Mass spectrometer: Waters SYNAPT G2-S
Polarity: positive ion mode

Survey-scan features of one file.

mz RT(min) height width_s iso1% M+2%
104.993 2.12 3.8e3 4 - -
292.959 2.12 2.8e3 3 - -
433.003 2.12 1.2e3 3 - -
316.921 2.12 8.3e2 3 - -
374.961 2.12 7.8e2 3 - -
456.964 2.12 6.2e2 3 - -
644.935 2.12 5.7e2 3 - -
398.922 2.12 5.6e2 3 - -
480.924 2.12 4.9e2 3 - -
620.971 2.12 4.9e2 2 - -
414.953 2.12 4.8e2 3 - -
515.005 2.13 9.1e2 3 - -
147.003 2.13 6.1e2 4 - -
204.101 2.19 6.1e2 1 - -
229.063 2.20 4.7e2 4 - -
220.076 2.20 4.7e2 5 - -
336.161 2.23 1.1e3 4 - -
543.235 2.23 9.4e2 4 - -
205.103 2.24 1.3e4 4 9 -
139.074 2.24 4.9e3 4 5 -
73.045 2.24 2.4e3 4 - -
337.161 2.24 2.0e3 4 11 -
403.190 2.24 1.7e3 4 20 -
345.149 2.24 1.5e3 4 - -
469.220 2.24 1.3e3 4 - -
402.189 2.24 9.4e2 4 - -
271.132 2.24 5.7e2 4 - -
410.176 2.24 5.7e2 4 - -
204.102 2.25 4.1e3 4 - -
212.090 2.25 1.4e3 4 - -
221.078 2.25 1.2e3 5 - -
138.073 2.25 1.2e3 4 - -
477.206 2.25 9.8e2 4 - -
411.177 2.25 8.9e2 4 - -
279.120 2.25 7.6e2 4 - -
419.164 2.25 6.9e2 5 - -
551.223 2.25 6.5e2 3 - -
476.204 2.25 6.4e2 4 - -
344.148 2.25 6.2e2 4 - -
203.100 2.25 5.9e2 2 - -
